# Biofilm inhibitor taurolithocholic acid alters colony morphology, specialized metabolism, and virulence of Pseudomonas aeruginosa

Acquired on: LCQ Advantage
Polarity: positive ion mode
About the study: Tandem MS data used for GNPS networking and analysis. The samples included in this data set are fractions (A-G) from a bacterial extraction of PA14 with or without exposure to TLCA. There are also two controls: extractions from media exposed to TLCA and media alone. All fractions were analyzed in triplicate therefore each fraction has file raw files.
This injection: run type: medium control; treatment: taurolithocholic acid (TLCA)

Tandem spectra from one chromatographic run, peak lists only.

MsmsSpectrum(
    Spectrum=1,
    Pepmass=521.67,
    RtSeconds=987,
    x=np.array([297.53, 333.47, 351.28, 381.65, 394.29, 394.98, 395.60, 408.85, 409.61, 521.87]),
    intensity=np.array([48, 99, 85, 47, 44, 159, 522, 70, 999, 53])
)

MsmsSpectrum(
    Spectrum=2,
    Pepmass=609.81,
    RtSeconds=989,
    x=np.array([238.57, 284.59, 298.29, 354.73, 370.70, 576.53, 592.46, 609.76]),
    intensity=np.array([55, 140, 75, 999, 58, 57, 43, 160])
)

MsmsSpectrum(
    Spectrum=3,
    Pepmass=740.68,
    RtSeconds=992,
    x=np.array([467.23, 581.23, 582.06, 583.13, 611.01, 631.68, 676.47, 683.48, 701.75, 708.89, 721.95, 723.99, 727.57, 731.45]),
    intensity=np.array([559, 639, 476, 999, 314, 519, 185, 893, 369, 178, 166, 541, 287, 217])
)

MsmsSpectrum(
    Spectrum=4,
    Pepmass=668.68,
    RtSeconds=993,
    x=np.array([410.78, 443.01, 457.91, 538.77, 576.95, 587.76, 590.54, 604.68, 659.29, 669.08]),
    intensity=np.array([232, 284, 378, 66, 784, 433, 533, 306, 428, 999])
)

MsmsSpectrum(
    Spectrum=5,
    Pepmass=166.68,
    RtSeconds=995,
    x=np.array([106.68, 110.62, 119.72, 120.71, 122.75, 138.72, 147.88, 148.75, 152.43, 164.95, 166.80]),
    intensity=np.array([63, 32, 199, 164, 33, 35, 29, 652, 95, 97, 999])
)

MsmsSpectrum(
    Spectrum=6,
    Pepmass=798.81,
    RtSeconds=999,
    x=np.array([281.36, 311.69, 397.25, 511.94, 589.83, 612.32, 635.57, 641.82, 684.96, 700.97, 739.18, 748.85, 769.98, 798.84]),
    intensity=np.array([191, 307, 999, 164, 202, 283, 377, 223, 189, 286, 295, 618, 160, 607])
)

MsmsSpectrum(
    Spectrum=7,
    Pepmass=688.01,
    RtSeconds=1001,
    x=np.array([354.87, 355.68, 356.74, 358.68, 360.38, 362.41, 372.74, 428.82, 429.72, 430.80, 431.77, 432.75, 686.12, 687.77]),
    intensity=np.array([122, 142, 170, 142, 292, 209, 124, 208, 451, 934, 999, 738, 126, 330])
)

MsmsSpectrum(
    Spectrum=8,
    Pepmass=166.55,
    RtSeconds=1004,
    x=np.array([80.86, 94.89, 96.59, 104.45, 119.83, 120.71, 124.85, 138.75, 147.59, 148.71, 149.59, 152.54, 164.80, 166.86]),
    intensity=np.array([41, 120, 70, 61, 387, 200, 123, 170, 123, 931, 75, 103, 169, 999])
)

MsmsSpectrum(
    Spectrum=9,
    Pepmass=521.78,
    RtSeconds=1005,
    x=np.array([297.40, 333.55, 351.17, 394.95, 395.59, 408.89, 409.65, 504.78, 521.83]),
    intensity=np.array([63, 77, 91, 111, 504, 82, 999, 62, 50])
)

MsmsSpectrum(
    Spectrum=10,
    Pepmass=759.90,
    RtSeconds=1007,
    x=np.array([298.53, 299.56, 300.54, 354.71, 358.37, 359.55, 428.76, 429.79, 430.80, 502.71, 503.76, 504.67, 741.45, 758.22]),
    intensity=np.array([999, 357, 171, 105, 150, 113, 226, 212, 116, 366, 634, 219, 119, 93])
)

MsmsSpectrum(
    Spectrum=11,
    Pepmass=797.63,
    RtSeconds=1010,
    x=np.array([443.88, 473.27, 532.79, 587.61, 669.22, 682.01, 726.05, 780.03, 797.65]),
    intensity=np.array([502, 318, 124, 349, 489, 46, 695, 999, 450])
)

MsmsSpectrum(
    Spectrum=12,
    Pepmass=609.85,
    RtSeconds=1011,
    x=np.array([238.43, 284.66, 298.33, 354.77, 370.59, 372.32, 386.44, 576.77, 609.79]),
    intensity=np.array([58, 134, 88, 999, 99, 52, 40, 45, 154])
)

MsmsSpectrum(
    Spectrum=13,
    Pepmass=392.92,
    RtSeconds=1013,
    x=np.array([112.65, 148.91, 149.84, 166.61, 167.74, 259.63, 260.40, 261.38, 278.69, 279.71, 280.70, 392.73]),
    intensity=np.array([62, 700, 374, 315, 190, 78, 279, 468, 432, 999, 101, 67])
)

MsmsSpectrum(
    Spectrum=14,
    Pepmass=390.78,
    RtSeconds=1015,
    x=np.array([112.50, 148.89, 166.61, 260.45, 278.66]),
    intensity=np.array([52, 999, 450, 144, 680])
)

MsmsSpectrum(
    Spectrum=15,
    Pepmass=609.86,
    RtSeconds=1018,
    x=np.array([238.71, 284.53, 298.55, 354.73, 370.64, 372.37, 576.66, 609.68]),
    intensity=np.array([78, 119, 99, 999, 81, 40, 51, 109])
)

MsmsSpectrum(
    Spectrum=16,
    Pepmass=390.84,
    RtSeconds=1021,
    x=np.array([112.66, 148.86, 166.60, 260.39, 278.64]),
    intensity=np.array([43, 999, 462, 262, 823])
)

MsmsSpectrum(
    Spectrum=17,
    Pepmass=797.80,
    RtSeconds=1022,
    x=np.array([477.05, 516.00, 536.80, 635.26, 653.10, 659.51, 693.06, 707.74, 711.28, 734.42, 750.82, 760.05, 780.30, 797.85]),
    intensity=np.array([458, 74, 122, 95, 119, 95, 241, 318, 98, 497, 76, 195, 88, 999])
)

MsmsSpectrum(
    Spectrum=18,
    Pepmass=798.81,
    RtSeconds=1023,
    x=np.array([294.88, 456.59, 574.89, 590.87, 686.05, 701.05, 717.91, 723.06, 738.08, 738.96, 752.76, 757.73, 783.01, 784.03]),
    intensity=np.array([214, 139, 188, 203, 104, 114, 999, 130, 110, 539, 131, 160, 226, 208])
)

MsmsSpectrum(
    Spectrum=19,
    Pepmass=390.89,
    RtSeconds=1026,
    x=np.array([112.54, 148.86, 166.64, 260.34, 278.65]),
    intensity=np.array([51, 999, 418, 197, 628])
)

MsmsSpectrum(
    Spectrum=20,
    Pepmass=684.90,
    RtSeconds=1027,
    x=np.array([298.49, 354.82, 358.36, 359.42, 428.74, 429.78, 444.66]),
    intensity=np.array([58, 81, 187, 128, 999, 305, 40])
)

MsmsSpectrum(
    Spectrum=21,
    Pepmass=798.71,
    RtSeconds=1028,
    x=np.array([350.23, 441.45, 486.98, 498.38, 585.51, 589.56, 590.98, 693.96, 700.17, 701.63, 708.29, 737.74, 751.53, 766.67]),
    intensity=np.array([97, 420, 107, 531, 999, 408, 97, 85, 322, 140, 386, 671, 246, 525])
)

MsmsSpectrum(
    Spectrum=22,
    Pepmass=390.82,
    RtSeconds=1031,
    x=np.array([148.86, 166.65, 259.77, 260.44, 278.58]),
    intensity=np.array([999, 490, 45, 165, 794])
)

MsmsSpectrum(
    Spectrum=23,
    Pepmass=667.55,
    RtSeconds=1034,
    x=np.array([463.80, 512.61, 517.62, 599.84, 602.83, 636.76, 648.89, 658.60, 659.22]),
    intensity=np.array([547, 126, 354, 120, 999, 501, 442, 180, 444])
)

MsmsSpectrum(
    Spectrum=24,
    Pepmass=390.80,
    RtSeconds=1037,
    x=np.array([148.89, 166.68, 259.49, 260.41, 278.64]),
    intensity=np.array([913, 569, 45, 247, 999])
)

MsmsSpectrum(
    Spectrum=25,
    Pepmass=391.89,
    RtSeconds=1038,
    x=np.array([112.59, 148.90, 166.67, 259.41, 260.41, 277.74, 278.64]),
    intensity=np.array([54, 840, 319, 50, 739, 44, 999])
)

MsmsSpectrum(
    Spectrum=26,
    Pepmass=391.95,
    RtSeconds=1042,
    x=np.array([112.65, 148.86, 149.90, 166.70, 260.27, 278.66]),
    intensity=np.array([53, 814, 44, 350, 640, 999])
)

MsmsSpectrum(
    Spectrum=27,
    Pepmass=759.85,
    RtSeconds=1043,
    x=np.array([266.77, 280.89, 298.45, 299.60, 300.48, 358.36, 359.21, 428.80, 429.78, 430.58, 502.77, 503.72, 504.77, 741.56]),
    intensity=np.array([100, 119, 999, 398, 110, 140, 116, 364, 343, 98, 519, 820, 314, 123])
)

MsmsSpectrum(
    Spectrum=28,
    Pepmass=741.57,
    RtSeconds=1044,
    x=np.array([487.09, 497.69, 501.67, 583.62, 614.36, 624.79, 634.96, 672.31, 679.17, 694.59, 696.10, 711.79, 714.34, 723.59]),
    intensity=np.array([405, 151, 385, 204, 526, 217, 279, 999, 254, 176, 397, 190, 155, 363])
)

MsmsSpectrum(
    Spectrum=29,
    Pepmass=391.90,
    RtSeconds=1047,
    x=np.array([112.49, 148.85, 166.72, 259.60, 260.47, 278.62]),
    intensity=np.array([52, 807, 290, 125, 437, 999])
)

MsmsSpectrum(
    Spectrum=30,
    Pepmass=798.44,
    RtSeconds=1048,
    x=np.array([381.47, 511.27, 644.12, 673.41, 692.99, 695.59, 724.84, 734.98, 737.90, 758.64, 762.23, 768.20, 779.78, 798.20]),
    intensity=np.array([125, 170, 127, 278, 254, 179, 136, 328, 355, 239, 145, 120, 163, 999])
)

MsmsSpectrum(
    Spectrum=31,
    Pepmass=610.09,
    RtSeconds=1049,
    x=np.array([284.64, 298.39, 354.79, 370.70, 371.93, 386.27, 576.65, 592.44, 609.74]),
    intensity=np.array([87, 77, 999, 153, 78, 76, 43, 54, 420])
)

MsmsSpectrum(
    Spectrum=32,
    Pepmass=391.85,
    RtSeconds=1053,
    x=np.array([148.86, 166.68, 258.89, 260.38, 278.64]),
    intensity=np.array([634, 250, 45, 465, 999])
)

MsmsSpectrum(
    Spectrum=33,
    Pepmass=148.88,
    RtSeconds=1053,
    x=np.array([85.71, 99.72, 104.84, 107.13, 116.26, 118.68, 129.75, 130.54, 131.99, 148.86]),
    intensity=np.array([56, 10, 17, 6, 41, 13, 22, 41, 19, 999])
)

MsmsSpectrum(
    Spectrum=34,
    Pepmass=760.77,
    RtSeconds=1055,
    x=np.array([298.02, 298.64, 299.56, 300.55, 359.34, 360.48, 428.75, 429.76, 430.77, 502.76, 503.71, 504.69, 505.60, 742.59]),
    intensity=np.array([264, 676, 404, 389, 136, 225, 343, 205, 323, 391, 387, 999, 100, 260])
)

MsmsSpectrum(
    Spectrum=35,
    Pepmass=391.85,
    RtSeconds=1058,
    x=np.array([112.53, 148.88, 166.63, 259.46, 260.34, 278.60]),
    intensity=np.array([59, 817, 310, 52, 456, 999])
)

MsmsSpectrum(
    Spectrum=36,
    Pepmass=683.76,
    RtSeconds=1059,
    x=np.array([284.66, 354.79, 358.43, 428.72]),
    intensity=np.array([42, 106, 368, 999])
)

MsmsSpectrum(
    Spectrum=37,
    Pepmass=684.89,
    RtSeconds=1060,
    x=np.array([354.80, 357.88, 358.74, 359.61, 428.76, 429.75, 683.04]),
    intensity=np.array([145, 59, 213, 65, 999, 524, 41])
)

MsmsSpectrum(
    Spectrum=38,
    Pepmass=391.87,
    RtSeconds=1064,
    x=np.array([112.53, 148.85, 166.69, 259.03, 260.35, 278.07, 278.68]),
    intensity=np.array([61, 906, 337, 71, 781, 100, 999])
)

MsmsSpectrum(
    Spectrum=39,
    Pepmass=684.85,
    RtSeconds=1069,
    x=np.array([354.83, 355.77, 358.42, 359.52, 428.74, 429.78, 666.47]),
    intensity=np.array([61, 46, 149, 106, 999, 292, 44])
)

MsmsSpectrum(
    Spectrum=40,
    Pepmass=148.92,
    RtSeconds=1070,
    x=np.array([85.70, 104.87, 107.02, 112.85, 116.74, 130.03, 130.72, 131.78, 132.72, 134.55, 148.84]),
    intensity=np.array([14, 7, 22, 11, 40, 27, 48, 42, 31, 24, 999])
)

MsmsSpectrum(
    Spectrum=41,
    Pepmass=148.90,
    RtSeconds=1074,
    x=np.array([72.54, 85.47, 106.77, 116.20, 116.88, 120.80, 122.08, 129.58, 130.59, 132.80, 133.48, 148.85]),
    intensity=np.array([23, 26, 14, 41, 10, 61, 12, 23, 37, 37, 19, 999])
)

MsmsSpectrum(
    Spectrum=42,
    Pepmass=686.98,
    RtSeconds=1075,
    x=np.array([354.83, 356.78, 358.85, 359.56, 360.48, 361.55, 428.80, 429.87, 430.79, 431.76, 668.64, 686.79]),
    intensity=np.array([86, 59, 74, 79, 78, 43, 313, 417, 999, 328, 58, 63])
)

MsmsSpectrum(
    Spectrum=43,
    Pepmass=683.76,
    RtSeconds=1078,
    x=np.array([354.81, 357.91, 358.53, 428.75]),
    intensity=np.array([113, 45, 368, 999])
)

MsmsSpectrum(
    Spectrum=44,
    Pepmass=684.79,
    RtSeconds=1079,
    x=np.array([354.73, 358.49, 359.43, 428.73, 429.79, 444.69]),
    intensity=np.array([161, 130, 91, 999, 245, 42])
)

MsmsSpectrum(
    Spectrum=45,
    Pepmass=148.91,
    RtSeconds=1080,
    x=np.array([72.58, 85.70, 100.61, 104.67, 106.60, 112.67, 115.83, 116.52, 122.50, 130.51, 131.79, 132.75, 134.22, 148.84]),
    intensity=np.array([41, 63, 12, 41, 26, 22, 30, 84, 12, 131, 29, 32, 41, 999])
)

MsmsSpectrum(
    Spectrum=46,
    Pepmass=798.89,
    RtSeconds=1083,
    x=np.array([356.61, 407.69, 456.43, 586.75, 589.80, 621.75, 651.88, 673.18, 678.12, 732.70, 740.41, 781.13]),
    intensity=np.array([211, 652, 316, 241, 719, 120, 139, 250, 94, 999, 147, 160])
)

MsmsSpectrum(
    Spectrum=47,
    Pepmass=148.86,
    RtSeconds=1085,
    x=np.array([61.80, 83.06, 85.97, 90.45, 100.79, 102.86, 103.87, 106.17, 107.95, 116.61, 121.86, 130.28, 134.13, 148.85]),
    intensity=np.array([13, 27, 13, 32, 16, 10, 16, 16, 13, 59, 17, 40, 39, 999])
)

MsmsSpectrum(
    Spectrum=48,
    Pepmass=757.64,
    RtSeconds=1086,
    x=np.array([266.70, 280.90, 282.50, 297.07, 298.46, 312.48, 354.74, 357.30, 358.41, 414.78, 428.71, 502.75]),
    intensity=np.array([68, 74, 104, 43, 999, 42, 80, 43, 253, 58, 370, 414])
)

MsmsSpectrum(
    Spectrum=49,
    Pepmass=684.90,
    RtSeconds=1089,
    x=np.array([354.81, 358.54, 359.48, 428.73, 429.82, 684.98]),
    intensity=np.array([167, 221, 108, 999, 354, 43])
)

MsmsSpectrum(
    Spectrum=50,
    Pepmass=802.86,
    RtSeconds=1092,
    x=np.array([418.20, 472.29, 545.95, 562.97, 571.32, 626.19, 643.79, 676.62, 683.13, 713.89, 775.06, 783.31, 785.26, 802.79]),
    intensity=np.array([298, 555, 255, 319, 423, 489, 306, 419, 296, 440, 371, 248, 791, 999])
)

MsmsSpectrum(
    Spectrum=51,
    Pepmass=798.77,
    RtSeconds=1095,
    x=np.array([424.88, 426.12, 525.81, 589.99, 617.85, 653.70, 708.72, 710.25, 711.56, 737.83, 742.97, 756.46, 783.50, 798.89]),
    intensity=np.array([398, 729, 250, 999, 175, 589, 445, 196, 361, 241, 523, 384, 281, 451])
)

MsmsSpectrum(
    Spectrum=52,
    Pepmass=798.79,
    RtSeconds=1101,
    x=np.array([378.36, 452.91, 532.70, 569.00, 595.56, 645.16, 665.67, 686.40, 707.89, 714.56, 737.92, 755.10, 766.30, 796.12]),
    intensity=np.array([629, 395, 719, 418, 374, 999, 199, 149, 450, 372, 459, 689, 250, 720])
)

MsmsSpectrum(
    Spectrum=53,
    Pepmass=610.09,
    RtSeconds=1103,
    x=np.array([284.66, 298.37, 354.77, 370.67, 386.22, 576.75, 592.49, 609.81]),
    intensity=np.array([94, 120, 999, 114, 41, 41, 51, 484])
)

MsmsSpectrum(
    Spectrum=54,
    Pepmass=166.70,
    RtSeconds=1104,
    x=np.array([105.67, 106.70, 109.17, 119.81, 121.03, 122.64, 124.65, 134.75, 138.85, 148.79, 149.62, 152.34, 166.85]),
    intensity=np.array([29, 55, 32, 92, 27, 43, 29, 26, 133, 521, 24, 55, 999])
)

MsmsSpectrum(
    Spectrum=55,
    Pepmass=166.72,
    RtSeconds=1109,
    x=np.array([79.64, 92.33, 119.64, 120.78, 138.61, 147.88, 148.78, 149.51, 152.58, 166.82]),
    intensity=np.array([27, 44, 49, 60, 92, 33, 580, 75, 52, 999])
)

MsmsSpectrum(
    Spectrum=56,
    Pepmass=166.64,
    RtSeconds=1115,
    x=np.array([73.62, 104.79, 106.38, 119.57, 120.78, 122.82, 125.02, 138.71, 147.93, 148.82, 149.81, 152.57, 162.85, 166.81]),
    intensity=np.array([23, 40, 26, 35, 103, 39, 43, 71, 56, 498, 30, 48, 34, 999])
)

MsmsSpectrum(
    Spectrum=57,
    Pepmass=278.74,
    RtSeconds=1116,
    x=np.array([112.41, 148.90, 163.82, 166.57, 178.52, 203.72, 204.65, 218.29, 246.97, 249.89, 260.07, 260.84, 262.02, 278.96]),
    intensity=np.array([93, 825, 130, 999, 83, 209, 670, 208, 247, 153, 384, 492, 152, 968])
)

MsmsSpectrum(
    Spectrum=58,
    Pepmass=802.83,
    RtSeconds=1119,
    x=np.array([299.53, 470.59, 475.60, 563.91, 613.78, 645.46, 649.61, 689.66, 690.74, 750.66, 758.92, 767.28, 783.13, 792.49]),
    intensity=np.array([199, 208, 552, 427, 999, 239, 279, 209, 377, 466, 438, 894, 250, 309])
)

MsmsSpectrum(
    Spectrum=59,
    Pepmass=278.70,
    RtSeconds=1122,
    x=np.array([112.31, 148.71, 154.52, 165.44, 166.59, 203.61, 204.43, 229.04, 234.09, 242.63, 259.51, 260.92, 261.80, 278.87]),
    intensity=np.array([68, 490, 77, 106, 999, 137, 204, 76, 96, 77, 62, 199, 92, 534])
)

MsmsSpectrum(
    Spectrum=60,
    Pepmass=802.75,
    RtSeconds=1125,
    x=np.array([492.54, 518.04, 603.99, 631.43, 638.14, 661.96, 675.54, 684.94, 689.71, 713.43, 756.99, 762.13, 779.18, 802.87]),
    intensity=np.array([745, 642, 593, 412, 534, 411, 375, 726, 894, 559, 315, 317, 374, 999])
)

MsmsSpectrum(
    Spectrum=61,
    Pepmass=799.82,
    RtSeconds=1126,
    x=np.array([388.42, 490.88, 497.69, 539.23, 591.10, 641.70, 662.17, 688.04, 708.98, 711.88, 724.16, 731.32, 784.46, 799.53]),
    intensity=np.array([190, 237, 243, 308, 177, 222, 238, 382, 320, 206, 387, 395, 313, 999])
)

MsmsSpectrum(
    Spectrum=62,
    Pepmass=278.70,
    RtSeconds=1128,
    x=np.array([148.88, 166.47, 199.63, 203.88, 204.71, 231.75, 233.55, 260.61, 274.44, 278.86]),
    intensity=np.array([226, 999, 92, 134, 314, 137, 48, 108, 42, 217])
)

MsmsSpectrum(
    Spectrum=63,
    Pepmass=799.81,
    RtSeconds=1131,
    x=np.array([396.72, 425.91, 430.59, 567.92, 589.78, 673.50, 687.08, 702.14, 713.49, 724.65, 758.04, 781.99, 790.68, 798.28]),
    intensity=np.array([320, 238, 778, 374, 943, 999, 387, 260, 573, 491, 559, 539, 883, 359])
)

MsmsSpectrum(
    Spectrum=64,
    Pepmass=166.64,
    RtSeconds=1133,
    x=np.array([119.65, 120.61, 124.96, 138.72, 148.01, 148.83, 164.90, 166.80]),
    intensity=np.array([254, 165, 83, 143, 94, 955, 148, 999])
)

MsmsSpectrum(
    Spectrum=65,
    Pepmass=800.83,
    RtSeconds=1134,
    x=np.array([388.91, 596.21, 600.04, 668.75, 688.31, 740.38, 782.05, 783.02, 791.07, 800.89]),
    intensity=np.array([123, 299, 455, 322, 188, 91, 158, 55, 953, 999])
)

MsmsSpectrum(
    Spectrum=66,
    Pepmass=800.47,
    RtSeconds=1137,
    x=np.array([445.84, 496.94, 604.94, 640.55, 669.99, 698.95, 735.63, 740.98, 758.44, 763.82, 768.18, 781.68, 783.05, 794.03]),
    intensity=np.array([226, 141, 200, 189, 717, 361, 273, 327, 999, 189, 304, 507, 120, 422])
)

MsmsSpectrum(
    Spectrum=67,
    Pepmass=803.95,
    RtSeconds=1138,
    x=np.array([412.95, 676.75, 725.79, 743.57, 772.71, 803.91]),
    intensity=np.array([999, 56, 130, 75, 53, 59])
)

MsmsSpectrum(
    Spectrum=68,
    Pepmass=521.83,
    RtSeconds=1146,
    x=np.array([297.33, 351.08, 365.43, 394.77, 395.51, 409.61, 504.80, 521.83]),
    intensity=np.array([66, 103, 67, 77, 339, 999, 50, 85])
)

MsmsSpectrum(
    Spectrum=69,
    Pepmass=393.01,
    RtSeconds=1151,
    x=np.array([112.16, 148.92, 149.93, 150.89, 166.63, 167.67, 258.66, 260.50, 261.33, 262.29, 278.12, 278.79, 279.69, 280.67]),
    intensity=np.array([64, 746, 310, 177, 314, 275, 87, 380, 460, 146, 85, 656, 999, 351])
)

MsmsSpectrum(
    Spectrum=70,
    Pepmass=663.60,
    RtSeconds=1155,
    x=np.array([272.78, 357.81, 376.87, 436.51, 467.80, 474.84, 502.80, 550.59, 574.89, 607.02, 620.05, 630.65]),
    intensity=np.array([71, 220, 125, 155, 388, 89, 84, 343, 241, 999, 50, 152])
)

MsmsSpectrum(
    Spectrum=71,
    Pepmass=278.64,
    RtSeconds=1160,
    x=np.array([148.78, 166.61, 168.82, 204.67, 220.42, 242.86, 260.52, 278.97]),
    intensity=np.array([292, 999, 79, 164, 98, 45, 443, 575])
)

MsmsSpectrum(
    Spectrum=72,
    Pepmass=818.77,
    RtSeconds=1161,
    x=np.array([475.87, 480.71, 520.99, 557.27, 689.03, 735.70, 772.48, 774.31, 779.21, 789.79, 818.77]),
    intensity=np.array([430, 156, 515, 225, 273, 572, 285, 91, 160, 399, 999])
)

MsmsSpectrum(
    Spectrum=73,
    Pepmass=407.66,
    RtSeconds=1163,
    x=np.array([164.86, 165.75, 207.64, 270.74, 322.60, 326.77, 344.10, 354.27, 355.86, 373.16, 388.80, 389.80, 400.56, 407.85]),
    intensity=np.array([140, 89, 100, 182, 108, 92, 237, 174, 105, 124, 99, 168, 354, 999])
)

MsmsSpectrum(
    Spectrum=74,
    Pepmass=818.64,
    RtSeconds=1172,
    x=np.array([420.07, 427.06, 476.78, 489.33, 540.02, 573.95, 606.69, 625.15, 701.86, 702.99, 704.62, 774.38, 783.24, 787.66]),
    intensity=np.array([368, 988, 124, 230, 140, 552, 816, 576, 267, 811, 452, 131, 187, 999])
)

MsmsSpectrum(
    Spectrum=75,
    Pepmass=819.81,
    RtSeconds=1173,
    x=np.array([542.81, 549.10, 552.25, 562.72, 589.24, 708.45, 757.02, 763.41, 820.09]),
    intensity=np.array([478, 999, 43, 353, 480, 538, 418, 246, 681])
)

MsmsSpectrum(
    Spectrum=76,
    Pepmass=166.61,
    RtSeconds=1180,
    x=np.array([106.92, 119.86, 120.75, 148.78, 149.43, 165.01, 166.82]),
    intensity=np.array([57, 474, 237, 999, 60, 83, 531])
)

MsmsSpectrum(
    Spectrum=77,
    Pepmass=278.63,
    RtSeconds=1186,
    x=np.array([112.55, 142.98, 148.77, 162.57, 166.60, 180.57, 190.97, 204.65, 221.21, 256.56, 260.49, 278.95]),
    intensity=np.array([98, 138, 504, 43, 999, 226, 74, 294, 43, 240, 265, 680])
)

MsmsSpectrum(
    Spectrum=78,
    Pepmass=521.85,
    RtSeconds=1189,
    x=np.array([297.63, 333.02, 333.70, 365.47, 395.51, 408.91, 409.62, 522.07]),
    intensity=np.array([122, 42, 50, 64, 314, 89, 999, 123])
)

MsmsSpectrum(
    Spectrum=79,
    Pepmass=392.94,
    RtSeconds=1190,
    x=np.array([148.83, 149.91, 150.96, 166.62, 167.65, 168.68, 181.36, 259.88, 260.52, 261.40, 278.71, 279.68, 280.66]),
    intensity=np.array([809, 415, 42, 280, 248, 65, 49, 77, 169, 577, 501, 999, 75])
)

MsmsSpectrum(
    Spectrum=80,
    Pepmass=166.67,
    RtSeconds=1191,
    x=np.array([119.87, 138.77, 148.82, 166.80]),
    intensity=np.array([143, 90, 999, 613])
)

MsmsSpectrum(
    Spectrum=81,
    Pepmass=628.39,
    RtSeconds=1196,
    x=np.array([279.65, 383.96, 391.00, 414.90, 512.86, 515.49, 530.64, 556.72, 619.56, 624.68]),
    intensity=np.array([428, 441, 101, 585, 371, 999, 140, 145, 636, 771])
)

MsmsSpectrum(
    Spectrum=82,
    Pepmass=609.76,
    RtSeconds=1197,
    x=np.array([238.62, 284.46, 298.33, 302.60, 354.74, 368.03, 370.63, 386.48, 414.75, 576.74, 593.86]),
    intensity=np.array([52, 133, 241, 55, 999, 127, 55, 56, 82, 57, 74])
)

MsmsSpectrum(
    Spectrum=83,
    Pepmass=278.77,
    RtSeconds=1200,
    x=np.array([148.17, 148.98, 160.68, 166.62, 203.90, 204.50, 220.63, 242.62, 260.77, 261.76, 263.03, 278.92]),
    intensity=np.array([166, 270, 41, 999, 46, 211, 47, 128, 52, 96, 60, 239])
)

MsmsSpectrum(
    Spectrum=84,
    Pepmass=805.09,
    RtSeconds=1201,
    x=np.array([412.97, 413.97, 803.54, 805.16]),
    intensity=np.array([999, 921, 92, 41])
)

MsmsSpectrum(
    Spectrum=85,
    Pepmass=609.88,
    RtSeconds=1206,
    x=np.array([237.79, 238.47, 266.94, 268.87, 284.70, 354.77, 370.70, 372.13, 385.04, 386.42, 576.45, 591.77, 592.42, 610.01]),
    intensity=np.array([43, 149, 57, 58, 229, 999, 119, 88, 75, 122, 45, 44, 87, 303])
)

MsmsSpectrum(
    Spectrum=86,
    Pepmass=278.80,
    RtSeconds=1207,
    x=np.array([148.84, 166.64, 204.35, 242.53, 250.95, 259.74, 261.05, 278.92]),
    intensity=np.array([522, 999, 243, 47, 87, 95, 114, 431])
)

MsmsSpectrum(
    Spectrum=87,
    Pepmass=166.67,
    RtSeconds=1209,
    x=np.array([84.55, 104.58, 120.37, 121.25, 124.69, 138.92, 148.81, 152.22, 166.83]),
    intensity=np.array([38, 61, 128, 103, 29, 40, 673, 80, 999])
)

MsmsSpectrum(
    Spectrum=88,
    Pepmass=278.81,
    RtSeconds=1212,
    x=np.array([95.55, 148.77, 154.76, 165.97, 166.70, 204.59, 209.08, 222.70, 260.82, 261.70, 278.77]),
    intensity=np.array([98, 728, 56, 185, 999, 771, 59, 128, 317, 52, 415])
)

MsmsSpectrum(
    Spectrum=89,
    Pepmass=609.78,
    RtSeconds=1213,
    x=np.array([238.49, 284.65, 298.50, 354.69, 370.60, 372.22, 386.37, 576.53, 592.52, 609.74]),
    intensity=np.array([74, 147, 122, 999, 130, 63, 122, 67, 52, 98])
)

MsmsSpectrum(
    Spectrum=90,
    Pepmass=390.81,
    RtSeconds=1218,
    x=np.array([148.87, 166.65, 259.29, 260.38, 278.60]),
    intensity=np.array([999, 504, 49, 234, 844])
)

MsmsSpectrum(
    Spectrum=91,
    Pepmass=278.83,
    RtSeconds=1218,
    x=np.array([148.78, 166.51, 180.62, 184.57, 204.62, 218.99, 242.66, 245.73, 246.53, 260.89, 278.90]),
    intensity=np.array([633, 999, 60, 73, 466, 89, 91, 44, 155, 397, 751])
)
